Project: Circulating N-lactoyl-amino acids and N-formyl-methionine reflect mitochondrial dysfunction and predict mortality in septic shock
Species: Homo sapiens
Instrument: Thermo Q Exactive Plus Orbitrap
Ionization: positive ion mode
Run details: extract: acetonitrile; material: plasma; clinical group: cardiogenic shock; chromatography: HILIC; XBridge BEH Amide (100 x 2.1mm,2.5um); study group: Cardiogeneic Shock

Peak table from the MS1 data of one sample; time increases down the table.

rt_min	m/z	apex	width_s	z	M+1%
5.32	233.063	4.7e5	6	-	-
5.32	381.027	4.3e5	5	1	10
5.32	267.108	3.6e5	17	1	14
5.32	417.198	3.3e5	6	-	-
5.32	295.129	3.3e5	5	-	-
5.32	307.026	2.8e5	10	-	-
5.32	75.055	2.1e5	14	-	-
5.32	344.207	1.5e5	7	-	-
5.32	123.074	1.5e5	28	-	-
5.32	549.055	1.4e5	5	-	-
5.32	346.222	1.1e5	5	-	-
5.32	254.026	1.1e5	7	-	-
5.32	349.073	9.6e4	7	-	-
5.32	149.082	9.0e4	23	-	-
5.32	187.144	7.3e4	7	-	-
5.32	527.073	5.9e4	5	-	-
5.32	317.155	5.8e4	6	-	-
5.32	590.175	5.0e4	6	-	-
5.32	380.019	4.6e4	7	-	-
5.32	314.147	4.5e4	14	-	-
5.32	485.084	3.9e4	7	-	-
5.32	225.207	2.7e4	6	-	-
5.35	117.066	7.8e5	6	-	-
5.35	161.092	2.5e5	5	-	-
5.35	403.009	2.4e5	4	-	-
5.35	396.038	2.3e5	8	-	-
5.35	91.058	1.2e5	5	-	-
5.35	173.056	9.0e4	5	-	-
5.35	175.144	7.0e4	7	-	-
5.35	397.022	5.3e4	6	-	-
5.35	176.092	4.6e4	7	-	-
5.37	245.107	7.8e5	5	-	-
5.37	159.076	2.9e5	6	-	-
5.37	131.081	2.3e5	6	-	-
5.37	228.973	2.2e5	5	-	-
5.37	76.076	9.7e4	9	-	-
5.37	104.992	8.4e4	7	-	-
5.37	130.159	4.6e4	18	-	-
5.37	282.113	4.3e4	6	-	-
5.39	219.026	8.4e5	5	-	-
5.39	225.047	5.2e5	5	-	-
5.39	160.097	3.8e5	7	-	-
5.39	244.947	2.7e5	6	-	-
5.39	273.108	1.8e5	5	-	-
5.39	375.098	1.7e5	7	-	-
5.39	230.175	1.5e5	5	-	-
5.39	230.186	5.8e4	7	-	-
5.39	216.123	4.8e4	6	-	-
5.39	97.076	4.3e4	13	-	-
5.39	192.102	3.5e4	9	-	-
5.41	78.956	1.8e5	6	-	-
5.41	298.813	1.4e5	6	-	-
5.41	265.100	3.1e4	7	-	-
5.43	376.787	4.7e5	5	-	-
5.43	181.037	3.7e5	5	-	-
5.43	266.109	8.6e4	25	-	-
5.43	146.118	5.5e4	5	-	-
5.45	94.932	3.6e5	15	-	-
5.45	256.982	3.4e5	8	-	-
5.45	120.966	3.2e5	9	-	-
5.45	356.855	2.2e5	12	-	-
5.45	232.073	1.8e5	5	-	-
5.45	263.002	1.7e5	8	-	-
5.45	280.080	1.7e5	5	-	-
5.45	314.844	1.1e5	5	-	-
5.45	512.739	1.1e5	5	-	-
5.45	218.042	8.5e4	6	-	-
5.45	446.135	8.0e4	6	-	-
5.47	428.795	3.8e5	15	-	-
5.47	274.910	3.3e5	15	-	-
5.47	532.806	2.7e5	14	-	-
5.47	670.737	2.4e5	13	-	-
5.47	166.951	2.3e5	11	-	-
5.47	768.714	1.9e5	12	-	-
5.47	572.760	1.9e5	14	-	-
5.47	416.895	1.8e5	12	-	-
5.47	430.793	1.7e5	7	-	-
5.47	214.084	1.6e5	5	-	-
5.47	123.920	1.4e5	14	-	-
5.47	626.749	1.3e5	10	-	-
5.47	534.785	8.3e4	5	-	-
5.47	434.829	7.9e4	14	-	-
5.47	258.878	5.2e4	5	-	-
5.49	822.778	8.4e5	7	1	13
5.49	112.896	7.3e5	15	-	-
5.49	584.814	5.8e5	13	1	20
5.49	276.850	5.5e5	15	-	-
5.49	414.897	5.3e5	12	-	-
5.49	960.691	5.0e5	8	-	-
5.49	630.781	4.7e5	14	-	-
5.49	84.911	4.1e5	16	-	-
5.49	512.874	3.9e5	6	-	-
5.49	687.726	3.4e5	5	1	48
5.49	804.670	3.2e5	12	1	31
5.49	920.754	2.8e5	5	-	-
5.49	728.798	2.5e5	8	-	-
5.49	736.713	2.4e5	8	1	70
5.49	670.757	2.4e5	8	-	-
5.49	610.850	2.3e5	7	-	-
5.49	185.939	2.3e5	5	-	-
5.49	514.832	2.1e5	10	-	-
5.49	716.746	2.0e5	9	-	-
5.49	176.865	2.0e5	15	-	-
5.49	114.893	1.9e5	8	-	-
5.49	686.727	1.9e5	9	-	-
5.49	637.738	1.6e5	9	-	-
5.49	618.769	1.6e5	8	-	-
5.49	814.723	1.6e5	5	-	-
5.49	806.649	1.6e5	13	-	-
5.49	756.681	1.5e5	8	1	55
5.49	708.692	1.5e5	9	-	-
5.49	735.716	1.5e5	8	-	-
5.49	315.878	1.5e5	9	-	-
5.49	834.688	1.4e5	8	-	-
5.49	902.647	1.3e5	12	1	88
5.49	236.905	1.3e5	9	-	-
5.49	589.747	1.3e5	10	-	-
5.49	722.725	1.2e5	12	-	-
5.49	658.703	1.1e5	10	-	-
5.49	612.848	9.5e4	9	-	-
5.49	358.853	7.8e4	5	-	-
5.51	862.713	7.8e5	7	1	22
5.51	434.867	6.8e5	10	-	-
5.51	630.822	6.7e5	7	-	-
5.51	176.869	4.7e5	15	-	-
5.51	336.871	3.8e5	14	-	-
5.51	109.917	3.1e5	14	-	-
5.51	416.855	2.9e5	12	-	-
5.51	376.825	2.7e5	13	-	-
5.51	922.754	2.5e5	7	-	-
5.51	474.802	2.4e5	12	-	-
5.51	785.702	2.3e5	9	1	59
5.51	265.035	2.3e5	5	-	-
5.51	715.747	2.0e5	7	-	-
5.51	98.926	2.0e5	16	-	-
5.51	612.808	1.9e5	9	-	-
5.51	308.849	1.8e5	10	-	-
5.51	110.027	1.8e5	5	-	-
5.51	222.899	1.7e5	12	-	-
5.51	86.909	1.6e5	18	-	-
5.51	236.903	1.5e5	9	-	-
5.51	835.686	1.5e5	7	-	-
5.51	826.775	1.5e5	6	-	-
5.51	617.770	1.4e5	8	-	-
5.51	454.832	1.2e5	14	-	-
5.51	83.222	1.1e5	12	-	-
5.51	516.830	1.0e5	10	-	-
5.51	668.260	1.0e5	8	-	-
5.51	632.802	9.9e4	12	-	-
5.51	358.813	9.9e4	13	-	-
5.51	614.807	9.7e4	6	-	-
5.51	534.823	8.0e4	12	-	-
5.51	588.810	6.0e4	7	-	-
5.52	655.851	6.9e5	7	1	20
5.52	502.842	4.8e5	7	-	-
5.52	132.066	4.7e5	7	-	-
5.52	756.838	4.6e5	7	-	-
5.52	559.872	4.0e5	7	-	-
5.52	366.911	3.3e5	7	-	-
5.52	796.773	3.3e5	7	-	-
5.52	406.863	3.2e5	7	-	-
5.52	600.818	3.1e5	7	-	-
5.52	758.837	3.1e5	6	-	-
5.52	294.879	3.0e5	14	-	-
5.52	368.926	3.0e5	6	-	-
5.52	700.797	2.7e5	5	-	-
5.52	138.933	2.5e5	14	-	-
5.52	461.895	2.5e5	6	-	-
5.52	221.933	2.4e5	6	-	-
5.52	518.873	2.4e5	6	-	-
5.52	124.923	2.4e5	14	-	-
5.52	207.978	2.4e5	7	-	-
5.52	594.919	2.2e5	5	-	-
5.52	562.863	2.0e5	6	-	-
5.52	894.749	1.9e5	6	-	-
5.52	172.973	1.9e5	6	-	-
5.52	695.783	1.8e5	7	-	-
5.52	856.813	1.7e5	5	-	-
5.52	276.868	1.5e5	14	-	-
5.52	390.858	1.5e5	12	-	-
5.52	499.832	1.4e5	5	-	-
5.52	572.780	1.4e5	14	-	-
5.52	616.850	1.3e5	6	-	-
5.52	634.783	1.2e5	7	-	-
5.52	406.845	1.2e5	6	-	-
5.52	308.887	1.2e5	5	-	-
5.52	321.908	1.1e5	6	-	-
5.52	514.872	1.1e5	10	-	-
5.52	597.809	1.1e5	6	-	-
5.52	504.822	9.6e4	6	-	-
5.52	633.787	9.5e4	7	-	-
5.52	182.888	7.1e4	13	-	-
5.52	123.928	6.7e4	12	-	-
5.54	690.898	7.1e5	5	-	-
5.54	224.943	6.8e5	7	-	-
5.54	459.897	6.5e5	7	-	-
5.54	295.980	6.5e5	5	-	-
5.54	592.921	6.2e5	5	-	-
5.54	393.957	6.1e5	5	-	-
5.54	319.910	4.6e5	7	-	-
